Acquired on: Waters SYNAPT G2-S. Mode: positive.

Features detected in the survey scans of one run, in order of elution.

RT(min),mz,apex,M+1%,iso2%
0.42,415.273,3.2e3,-,-
0.60,277.104,2.1e4,-,-
0.60,453.210,1.8e4,-,-
0.60,164.129,1.5e4,-,-
0.65,491.303,5.3e3,-,-
0.65,231.100,4.0e3,-,-
0.65,735.985,3.7e3,92,-
0.65,123.117,2.9e3,-,-
0.65,678.448,2.3e3,-,-
0.70,389.255,1.2e4,-,-
0.70,996.601,1.0e4,-,-
0.75,74.097,1.9e4,-,-
0.75,118.066,1.8e4,-,-
0.75,267.122,1.4e4,-,-
0.81,724.966,5.3e3,87,-
0.81,483.647,4.0e3,80,-
0.86,214.253,1.8e4,-,-
0.86,565.854,5.4e3,-,-
0.86,500.321,2.6e3,-,-
0.86,211.110,2.2e3,-,-
0.86,676.422,2.1e3,-,-
0.91,304.300,1.7e4,-,-
0.91,936.568,7.7e3,-,-
0.91,521.330,4.7e3,-,-
0.96,445.636,3.4e3,-,-
0.96,667.951,3.2e3,-,-
1.04,249.185,3.5e3,-,-
1.04,154.124,2.5e3,-,-
1.09,268.263,1.7e4,-,-
1.09,512.415,1.4e4,-,-
1.09,300.290,1.4e4,-,-
1.09,556.442,1.2e4,-,-
1.09,468.389,1.1e4,-,-
1.09,476.357,9.9e3,-,-
1.09,600.467,7.6e3,-,-
1.09,407.337,6.5e3,-,-
1.09,437.206,3.3e3,-,-
1.09,595.873,2.8e3,-,-
1.09,621.440,2.5e3,-,-
1.14,668.453,2.6e3,-,-
1.14,547.338,2.3e3,-,-
1.19,545.343,1.2e4,-,-
1.19,727.451,6.3e3,-,-
1.19,516.303,5.2e3,-,-
1.19,952.577,3.1e3,-,-
1.19,71.086,2.4e3,-,-
1.24,542.321,1.2e4,-,-
1.24,133.102,2.3e3,-,-
1.29,529.372,2.1e4,-,-
1.29,595.375,8.0e3,-,-
1.29,756.533,2.4e3,-,-
1.29,164.107,2.2e3,-,-
1.34,315.180,1.3e4,-,-
1.39,325.272,2.4e3,-,-
1.39,174.128,2.0e3,-,-
1.44,284.331,2.0e4,-,-
1.52,437.314,1.9e4,-,-
1.52,540.447,6.1e3,-,-
1.52,496.421,5.2e3,-,-
1.52,584.474,4.5e3,-,-
1.52,455.338,3.4e3,-,-
1.52,104.071,2.2e3,-,-
1.52,551.346,2.2e3,-,-
1.57,433.155,1.6e4,-,-
1.57,512.413,1.1e4,-,-
1.57,521.331,3.7e3,-,-
1.57,447.346,2.1e3,-,-
1.62,283.263,1.5e4,-,-
1.62,445.288,2.4e3,-,-
1.62,97.077,2.0e3,-,-
1.67,312.326,1.5e4,-,-
1.67,544.338,1.4e4,-,-
1.67,560.313,1.3e4,-,-
1.67,363.310,6.3e3,-,-
1.67,313.273,6.0e3,-,-
1.72,341.265,3.8e3,-,-
1.72,303.232,2.9e3,-,-
1.77,429.376,6.9e3,-,-
1.77,339.289,3.6e3,-,-
1.77,603.908,2.2e3,-,-
1.82,626.423,1.9e3,-,-
1.87,393.210,2.0e3,-,-
1.92,416.373,8.7e3,-,-
1.92,216.129,2.8e3,-,-
2.00,255.232,4.0e3,-,-
2.00,288.252,2.0e3,-,-
2.05,504.874,2.3e3,-,-
2.05,382.255,2.2e3,-,-
2.10,312.363,1.6e4,-,-
2.15,269.226,2.9e3,-,-
2.20,321.132,2.1e3,-,-
2.20,654.410,2.1e3,-,-
2.20,632.395,2.0e3,-,-
2.20,698.436,1.9e3,-,-
2.25,584.474,5.6e3,-,-
2.25,475.364,2.0e3,-,-
2.30,563.404,2.6e3,-,-
2.30,157.134,2.1e3,-,-
2.30,610.382,2.1e3,-,-
2.35,104.108,1.8e4,-,-
2.35,311.295,1.6e4,-,-
2.35,331.215,2.3e3,-,-
2.35,394.329,1.8e3,-,-
2.48,548.727,2.4e3,-,-
2.48,599.380,2.3e3,-,-
2.58,313.273,1.6e4,-,-
2.58,353.266,5.3e3,-,-
2.58,719.946,2.2e3,-,-
2.58,104.071,2.2e3,-,-
2.58,689.425,2.2e3,-,-
2.63,678.473,3.3e3,-,-
2.63,519.041,2.3e3,-,-
2.63,1185.848,1.9e3,-,-
2.68,676.421,2.2e3,-,-
2.74,526.886,2.5e3,-,-
2.79,325.272,2.1e3,-,-
2.84,200.074,2.3e3,-,-
2.84,382.254,2.2e3,-,-
2.89,169.117,2.2e3,-,-
2.89,828.516,2.1e3,-,-
2.89,377.325,1.9e3,-,-
2.97,475.365,2.2e3,-,-
3.02,441.323,2.3e3,-,-
3.02,74.097,2.1e3,-,-
3.07,239.089,2.4e3,-,-
3.17,744.581,5.8e3,-,-
3.17,557.849,2.0e3,-,-
3.22,700.556,7.4e3,-,-
3.27,158.097,4.1e3,-,-
3.27,661.957,2.2e3,-,-
3.27,157.134,2.0e3,-,-
3.32,656.529,6.4e3,-,-
3.37,393.298,1.7e4,22,-
3.37,612.503,1.0e4,-,-
3.45,568.477,1.2e4,-,-
3.45,336.129,3.4e3,-,-
3.45,749.462,2.8e3,-,-
3.45,892.540,2.7e3,-,-
3.45,118.123,2.6e3,-,-
3.45,579.862,2.5e3,-,-
3.50,350.254,1.6e4,36,-
3.50,600.466,2.7e3,-,-
3.50,595.872,2.7e3,-,-
3.50,1024.619,2.7e3,-,-
3.50,337.235,2.6e3,-,-
3.50,689.425,2.5e3,-,-
3.50,506.392,2.5e3,-,-
3.55,251.047,4.3e3,-,-
3.55,310.235,3.5e3,-,-
3.55,319.226,3.0e3,-,-
3.55,483.877,3.0e3,-,-
3.55,363.309,2.9e3,-,-
3.55,301.215,2.9e3,-,-
3.55,312.167,2.8e3,-,-
3.55,467.301,2.5e3,-,-
3.60,311.313,4.2e3,-,-
3.60,778.045,4.1e3,-,-
3.60,338.231,3.9e3,-,-
3.60,965.716,2.9e3,-,-
3.60,1009.742,2.9e3,-,-
3.60,155.047,2.8e3,-,-
3.60,665.463,2.6e3,-,-
3.60,784.489,2.5e3,-,-
3.60,121.101,2.4e3,-,-
3.65,601.940,1.4e4,-,-
3.65,734.018,9.5e3,-,-
3.65,535.399,9.3e3,-,-
3.65,628.954,4.9e3,-,-
3.65,1140.817,4.7e3,-,-
3.65,420.317,4.4e3,-,-
3.65,741.459,3.7e3,-,-
3.65,504.874,3.5e3,-,-
3.65,441.327,3.0e3,-,-
3.65,548.900,3.0e3,-,-
3.65,353.266,3.0e3,-,-
3.65,578.415,2.9e3,-,-
3.65,584.472,2.8e3,-,-
3.65,534.386,2.7e3,-,-
3.65,952.577,2.7e3,-,-
3.65,634.448,2.7e3,-,-
3.65,661.485,2.6e3,-,-
3.65,394.329,2.6e3,-,-
3.70,579.426,1.7e4,66,-
3.70,770.047,1.7e4,-,-
3.70,749.037,4.8e3,-,-
3.70,1184.843,4.6e3,66,-
3.70,814.573,4.3e3,-,-
3.70,799.556,4.0e3,70,-
3.70,651.466,3.8e3,-,-
3.70,735.985,3.7e3,90,-
3.70,1097.794,3.2e3,-,-
3.70,133.102,2.8e3,-,-
3.70,95.086,2.8e3,-,-
3.70,350.304,2.7e3,-,-
3.70,280.263,2.4e3,-,-
3.75,704.509,1.8e4,14,-
3.75,791.559,1.5e4,-,-
3.75,1169.852,8.1e3,-,-
3.75,85.102,4.4e3,-,-
3.75,151.097,4.1e3,-,-
3.75,447.346,4.0e3,-,-
3.75,465.339,3.8e3,-,-
3.75,392.289,3.5e3,-,-
3.75,519.040,3.5e3,-,-
3.75,604.410,3.4e3,-,-
3.75,858.099,3.4e3,-,-
3.75,526.886,3.1e3,-,-
3.75,533.385,3.1e3,115,-
3.75,316.264,2.9e3,-,-
3.75,921.689,2.7e3,-,-
3.75,289.252,2.5e3,-,-
3.80,660.483,2.1e4,-,-
3.80,1080.796,1.6e4,-,-
3.80,689.992,1.4e4,-,-
3.80,540.902,8.8e3,-,-
3.80,836.086,4.8e3,65,-
3.80,1082.802,3.8e3,-,-
3.80,660.438,3.7e3,-,-
3.80,563.067,3.4e3,-,-
3.80,1141.821,3.2e3,-,-
3.80,1145.754,2.9e3,-,-
3.80,303.232,2.8e3,-,-
3.80,778.547,2.8e3,-,-
3.80,469.356,2.8e3,-,-
3.85,527.401,2.0e4,56,-
3.85,1036.770,1.6e4,56,-
3.85,705.010,6.2e3,-,-
3.85,629.457,4.1e3,-,-
3.93,496.876,7.4e3,-,-
3.93,519.386,5.5e3,-,-
3.93,661.957,2.8e3,109,-
3.93,877.663,2.7e3,-,-
3.93,547.337,2.6e3,-,-
3.93,695.497,2.6e3,-,-
3.98,948.717,1.6e4,-,-
3.98,360.325,9.6e3,-,-
3.98,993.747,8.7e3,36,-
3.98,550.418,7.8e3,-,-
3.98,596.508,3.8e3,-,-
3.98,467.300,2.8e3,-,-
4.03,601.439,2.1e4,-,-
4.03,689.491,2.1e4,-,-
4.03,904.692,1.6e4,-,-
4.03,1168.850,1.2e4,-,-
4.03,1125.825,8.5e3,39,-
4.03,682.997,7.0e3,-,-
4.03,584.927,6.4e3,76,-
4.03,727.024,5.4e3,-,-
4.03,607.441,4.9e3,-,-
4.03,501.338,4.6e3,-,-
4.03,528.404,4.5e3,-,-
4.03,814.574,4.4e3,-,-
4.03,548.393,4.2e3,82,-
4.03,648.437,4.0e3,-,-
4.03,603.907,3.8e3,-,-
4.03,756.533,3.4e3,-,-
4.03,355.283,3.0e3,-,-
4.03,706.485,2.8e3,-,-
4.03,661.485,2.7e3,-,-
4.03,1057.702,2.7e3,-,-
4.08,860.665,1.6e4,-,-
4.08,1081.800,9.0e3,-,-
4.08,1096.791,4.8e3,-,-
4.08,650.967,4.0e3,-,-
4.08,714.473,4.0e3,-,-
4.08,857.598,3.7e3,-,-
4.08,614.408,3.6e3,-,-
4.08,560.327,3.3e3,-,-
4.08,683.971,3.1e3,-,-
4.08,452.850,3.1e3,-,-
4.08,1013.675,2.9e3,-,-
4.08,1189.782,2.9e3,-,-
4.13,623.953,1.6e4,-,-
4.13,505.388,1.1e4,29,-
4.13,261.148,4.1e3,-,-
4.13,672.980,3.5e3,124,-
4.13,771.050,3.2e3,-,-
4.13,513.366,3.2e3,-,-
4.13,513.888,3.1e3,-,-
4.13,504.365,3.1e3,-,-
4.13,1038.774,3.0e3,-,-
4.13,540.446,2.9e3,-,-
4.13,536.401,2.7e3,-,-
4.13,545.343,2.6e3,-,-
4.13,685.565,2.6e3,-,-
4.18,311.294,2.0e4,-,-
4.18,1124.822,1.4e4,-,-
4.18,816.640,1.3e4,-,-
4.18,772.613,1.1e4,43,-
4.18,491.373,4.8e3,-,-
4.18,1053.768,3.1e3,-,-
4.18,570.913,3.0e3,-,-
4.18,135.117,2.7e3,-,-
4.23,549.917,2.0e4,-,-
4.23,726.523,1.6e4,-,-
4.23,992.744,1.5e4,-,-
4.23,792.060,1.1e4,-,-
4.23,949.721,8.4e3,35,-
4.23,563.413,6.0e3,-,-
4.23,443.303,5.9e3,-,-
4.23,1170.854,3.5e3,-,-
4.23,556.385,3.1e3,-,-
4.23,534.051,3.1e3,-,-
4.23,409.181,2.7e3,-,-
4.23,615.411,2.7e3,-,-
4.28,682.497,2.2e4,11,-
4.28,728.587,8.3e3,43,-
4.28,684.561,6.1e3,-,-
4.28,541.404,5.3e3,-,-
4.28,474.863,5.2e3,70,-
4.28,427.283,3.8e3,-,-
4.28,385.234,3.7e3,-,-
4.28,740.463,3.6e3,-,-
4.28,1101.729,3.3e3,-,-
4.28,621.392,2.6e3,-,-
4.33,364.357,1.6e4,-,-
4.33,518.889,8.1e3,-,-
4.41,455.338,4.6e3,-,-
4.41,293.174,3.5e3,-,-
4.41,516.301,2.8e3,-,-
4.46,817.642,5.8e3,-,-
4.46,640.534,4.8e3,-,-
4.46,425.324,2.8e3,-,-
4.46,150.027,2.7e3,-,-
4.46,705.504,2.5e3,-,-
4.46,350.304,2.5e3,-,-
4.51,503.325,1.1e4,-,-
4.51,449.364,3.6e3,-,-
4.51,551.344,2.3e3,-,-
4.56,503.328,1.7e4,-,-
4.56,226.180,3.1e3,-,-
4.56,447.403,2.7e3,-,-
4.56,521.379,2.4e3,-,-
4.56,199.181,2.4e3,-,-
4.61,552.483,3.2e3,-,-
4.61,661.463,2.5e3,-,-
4.61,301.215,2.5e3,-,-
4.61,936.566,2.5e3,-,-
4.66,756.547,7.6e3,-,-
4.66,303.232,2.5e3,-,-
4.72,458.274,1.3e4,-,-
4.72,226.216,2.9e3,-,-
4.72,547.337,2.8e3,-,-
4.72,355.221,2.2e3,-,-
4.77,376.315,7.7e3,-,-
4.77,371.055,2.9e3,-,-
4.77,365.161,2.3e3,-,-
4.82,566.427,3.5e3,-,-
4.82,95.086,2.5e3,-,-
4.82,460.277,2.5e3,-,-
4.89,141.164,3.0e3,-,-
4.89,266.171,2.7e3,-,-
4.89,224.128,2.6e3,-,-
4.95,626.417,8.6e3,-,-
4.95,104.071,2.6e3,-,-
4.95,57.070,2.5e3,-,-
4.95,394.330,2.4e3,-,-
4.95,610.383,2.4e3,-,-
5.00,194.119,3.6e3,-,-
5.00,327.252,3.1e3,-,-
5.00,133.102,2.7e3,-,-
5.00,521.381,2.4e3,-,-
5.00,756.534,2.4e3,-,-
5.05,129.103,2.9e3,-,-
5.10,433.331,4.7e3,-,-
5.10,321.131,2.5e3,-,-
5.10,551.344,2.3e3,-,-
5.15,456.316,7.6e3,-,-
5.15,421.334,3.6e3,-,-
5.15,996.603,2.2e3,-,-
5.15,1068.646,2.1e3,-,-
5.15,828.516,2.1e3,-,-
5.20,472.287,4.4e3,-,-
5.20,565.854,3.0e3,-,-
5.20,225.180,2.5e3,-,-
5.20,427.389,2.3e3,-,-
5.20,249.185,2.3e3,-,-
5.20,785.489,2.2e3,-,-
5.25,267.172,2.6e3,-,-
5.30,218.157,2.8e3,-,-
5.38,604.353,3.1e3,-,-
5.38,240.171,2.3e3,-,-
5.38,149.133,2.2e3,-,-
5.38,407.336,2.1e3,-,-
5.43,471.287,1.3e4,-,-
5.43,496.419,2.3e3,-,-
5.43,713.973,2.2e3,-,-
5.48,477.304,3.3e3,-,-
5.48,336.129,3.2e3,-,-
5.48,133.068,2.8e3,-,-
5.53,469.329,1.6e4,-,-
5.53,277.216,2.2e3,-,-
5.63,289.179,3.0e3,-,-
5.63,717.465,2.6e3,-,-
5.63,148.977,2.3e3,-,-
5.73,601.875,3.4e3,-,-
5.73,584.473,2.2e3,-,-
5.78,752.515,3.7e3,-,-
5.78,540.446,2.5e3,-,-
5.78,433.284,2.2e3,-,-
